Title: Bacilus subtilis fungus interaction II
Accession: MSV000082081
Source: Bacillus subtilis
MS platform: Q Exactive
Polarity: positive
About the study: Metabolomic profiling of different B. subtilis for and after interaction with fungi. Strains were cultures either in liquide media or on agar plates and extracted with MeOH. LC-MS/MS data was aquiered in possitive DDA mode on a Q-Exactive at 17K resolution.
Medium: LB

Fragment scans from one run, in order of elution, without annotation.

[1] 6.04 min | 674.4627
* 175.1359|51
* 177.0081|57
* 208.1331|118
* 228.9394|54
* 250.1438|255
* 293.1706|340
* 294.1346|389
* 312.1430|103
* 335.2183|118
* 361.2309|75
* 421.2585|220
* 674.4584|999

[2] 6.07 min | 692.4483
* 153.0028|15
* 159.0819|20
* 177.0916|20
* 187.0759|61
* 205.0866|132
* 206.0891|36
* 215.0708|22
* 223.0968|35
* 233.0810|85
* 234.0853|17
* 251.0907|210
* 252.0946|145
* 263.0976|17
* 269.1022|145
* 270.1048|80
* 326.1685|21
* 520.2968|28
* 572.9316|18
* 574.9124|18
* 580.3279|20
* 632.4331|153
* 692.4481|999

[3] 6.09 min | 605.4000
* 133.0650|18
* 151.0754|28
* 161.0596|45
* 179.0704|49
* 189.0547|29
* 197.0810|56
* 207.0655|83
* 225.0761|223
* 321.1310|31
* 381.1516|23
* 433.2567|53
* 489.3207|11
* 493.2774|119
* 545.3821|91
* 605.4030|999

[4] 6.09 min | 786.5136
* 107.1039|11
* 164.9979|12
* 171.0804|13
* 173.0977|17
* 199.0753|14
* 226.1591|24
* 227.1436|23
* 254.1537|146
* 255.1382|16
* 256.1702|21
* 272.1641|71
* 273.1483|27
* 282.1483|141
* 287.2972|13
* 300.1594|192
* 318.1696|134
* 328.1550|86
* 346.1654|172
* 364.1771|79
* 442.2255|57
* 554.3477|71
* 555.3018|17
* 614.3691|54
* 666.4680|18
* 723.0340|21
* 726.4904|164
* 786.5141|999

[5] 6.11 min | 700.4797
* 81.0033|50
* 173.0592|75
* 228.1383|94
* 246.1492|90
* 256.1336|326
* 274.1436|205
* 302.1398|180
* 320.1485|280
* 416.2065|78
* 528.3262|190
* 546.5911|51
* 586.3414|51
* 640.4543|101
* 700.4784|999

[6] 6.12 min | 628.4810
* 133.0647|35
* 151.0756|29
* 161.0597|142
* 179.0708|117
* 189.0547|102
* 197.0809|38
* 207.0655|215
* 225.0760|999
* 263.0869|24
* 276.1601|56
* 281.1385|106
* 299.1484|167
* 304.1541|102
* 322.1651|310
* 357.9117|27
* 434.2906|45
* 494.6598|27
* 516.2972|27

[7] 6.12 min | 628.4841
* 133.0647|66
* 151.0755|39
* 157.0542|25
* 161.0599|175
* 179.0702|142
* 189.0548|153
* 192.0654|34
* 197.0811|40
* 207.0655|284
* 225.0760|999
* 276.1583|63
* 281.1381|164
* 299.1480|52
* 304.1541|128
* 322.1648|510
* 354.8924|32
* 363.6862|40
* 411.2729|36
* 434.2914|34
* 532.0471|29

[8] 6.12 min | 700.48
* 91.9308|12
* 109.0403|10
* 173.0608|21
* 181.2051|12
* 183.0655|15
* 201.1282|14
* 228.1389|66
* 229.1223|14
* 246.1500|80
* 256.1333|156
* 258.9746|12
* 261.1096|22
* 274.1445|109
* 284.1270|17
* 292.1532|38
* 302.1373|112
* 317.1730|25
* 320.1491|342
* 416.2061|80
* 528.3288|175
* 584.3973|23
* 588.3503|63
* 640.4539|167
* 700.4770|999

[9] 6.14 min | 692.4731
* 80.1158|24
* 98.0600|40
* 136.0754|33
* 168.0644|28
* 182.0818|106
* 193.0490|27
* 198.0966|25
* 200.0915|46
* 211.0600|64
* 226.9502|33
* 228.0874|114
* 228.1220|30
* 238.1436|36
* 256.1530|34
* 284.1496|36
* 498.3430|41
* 520.3245|117
* 526.5864|30
* 610.4694|136
* 632.4499|526
* 692.4705|999

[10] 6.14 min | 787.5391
* 78.0185|54
* 158.9817|55
* 277.1542|77
* 305.1494|107
* 330.1833|72
* 346.1641|96
* 376.3868|62
* 615.3917|71
* 727.5275|484
* 787.5357|999

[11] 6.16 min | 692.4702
* 147.1648|30
* 182.0815|60
* 216.9228|36
* 226.9511|31
* 228.0871|61
* 379.1138|30
* 498.3390|58
* 520.3239|110
* 524.6303|31
* 610.4656|120
* 632.4506|433
* 692.4723|999

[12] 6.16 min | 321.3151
* 79.0544|42
* 81.0701|352
* 83.0857|378
* 85.0649|25
* 85.1014|55
* 93.0699|79
* 95.0856|381
* 97.0647|31
* 97.1013|345
* 99.0805|21
* 107.0856|70
* 109.1013|273
* 111.0805|43
* 111.1169|183
* 121.1011|150
* 123.1169|149
* 125.0962|27
* 125.1325|37
* 135.1170|158
* 137.1326|70
* 149.1326|104
* 151.1483|28
* 163.1482|40
* 177.1637|29
* 191.1798|27
* 205.1951|12
* 303.3043|279
* 321.3152|999

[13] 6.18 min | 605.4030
* 79.0257|23
* 111.9845|22
* 179.0703|41
* 207.0661|51
* 225.0759|231
* 281.1404|33
* 321.1338|30
* 426.7990|24
* 433.2571|30
* 466.5619|29
* 493.2789|106
* 499.8146|31
* 545.3852|130
* 548.2158|27
* 559.2365|28
* 605.4034|999

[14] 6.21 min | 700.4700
* 85.9549|57
* 117.0618|51
* 191.1908|61
* 235.2639|77
* 256.1335|83
* 274.1432|128
* 302.1388|97
* 320.1497|141
* 400.1190|71
* 514.5768|62
* 528.3278|78
* 552.0447|68
* 558.7797|63
* 654.3091|74
* 700.4772|999

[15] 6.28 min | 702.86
* 87.9888|32
* 90.9767|551
* 119.1162|31
* 158.9642|728
* 226.9516|999
* 337.0648|34
* 362.9268|220
* 481.9043|39

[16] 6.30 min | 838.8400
* 90.9766|268
* 158.9645|493
* 226.9517|999
* 245.2689|29
* 258.8008|28
* 295.7201|31
* 362.9267|252
* 430.9139|171
* 492.2148|29
* 665.7542|35
* 731.5549|31

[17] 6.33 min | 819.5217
* 185.0959|50
* 213.0909|111
* 213.2427|45
* 231.1014|109
* 241.0862|257
* 259.0962|441
* 277.1065|200
* 287.0913|204
* 305.1013|246
* 323.1124|296
* 357.7386|55
* 584.1004|54
* 699.4756|75
* 759.4949|235
* 819.5214|999

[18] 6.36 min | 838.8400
* 90.9768|315
* 120.9894|26
* 158.9641|562
* 191.0227|27
* 195.0874|27
* 224.0619|32
* 226.9520|999
* 237.1649|31
* 274.9098|25
* 294.9391|52
* 362.9269|266
* 430.9149|128
* 692.7458|30
* 784.5623|34

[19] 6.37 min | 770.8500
* 90.9767|410
* 131.0300|24
* 156.8318|25
* 158.9645|552
* 220.1736|30
* 226.9516|999
* 235.8063|24
* 244.0757|26
* 294.9373|48
* 362.9283|206
* 430.9150|157
* 573.1857|29

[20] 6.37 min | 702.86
* 90.9768|320
* 158.9643|489
* 226.9519|999
* 294.9394|28
* 319.8130|24
* 362.9259|229
* 371.0043|25
* 394.4832|22
* 430.9138|28
* 539.1629|27

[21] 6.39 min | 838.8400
* 75.0274|20
* 90.9768|317
* 96.9116|18
* 109.8658|20
* 131.8977|18
* 158.9642|421
* 226.9518|999
* 294.9403|26
* 358.4252|19
* 362.9277|184
* 430.9142|101

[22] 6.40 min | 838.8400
* 90.9767|338
* 143.8919|25
* 158.9642|512
* 221.7749|25
* 226.9517|999
* 294.9397|25
* 317.9587|22
* 362.9266|234
* 430.9153|199
* 577.4362|24
* 587.6121|34

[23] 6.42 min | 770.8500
* 90.9767|318
* 127.1610|19
* 153.0028|20
* 158.9642|480
* 226.9519|999
* 362.9270|199
* 430.9142|86

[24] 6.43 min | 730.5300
* 95.8963|30
* 171.0649|35
* 294.1332|200
* 312.1449|43
* 417.2970|38
* 477.3201|61
* 618.3967|124
* 730.5228|999

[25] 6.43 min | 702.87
* 76.0311|18
* 90.9767|305
* 158.0885|21
* 158.9644|412
* 226.9518|999
* 261.8087|22
* 362.9276|194
* 409.4790|22
* 424.6638|20
* 430.9144|45
* 471.7320|28
* 512.5656|25
* 577.2302|22
* 588.0278|20

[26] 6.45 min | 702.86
* 90.9767|332
* 158.9642|501
* 226.9296|51
* 226.9518|999
* 314.6672|23
* 362.9281|205
* 430.9150|37

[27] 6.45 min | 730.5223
* 112.9706|49
* 114.9254|48
* 171.9975|48
* 265.7861|58
* 294.1327|329
* 312.1448|98
* 391.2822|475
* 477.3182|253
* 730.5211|999

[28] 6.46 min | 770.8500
* 90.9767|396
* 98.8586|24
* 119.1142|22
* 158.9643|495
* 163.0623|23
* 226.9520|999
* 294.9375|40
* 362.9275|216
* 430.9161|99
* 466.7800|23
* 473.5611|26
* 746.2474|24

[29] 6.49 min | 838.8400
* 90.9768|314
* 91.8737|19
* 158.9645|420
* 200.7631|21
* 226.9519|999
* 294.9359|35
* 362.9274|197
* 430.9132|174
* 514.4494|28
* 705.1179|24

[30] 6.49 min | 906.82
* 89.9580|31
* 90.9766|345
* 114.0089|34
* 158.9642|484
* 210.0099|35
* 226.9519|999
* 229.8719|34
* 294.9412|50
* 308.2958|37
* 362.9262|233
* 430.9148|225
* 540.9941|39
* 846.5529|45
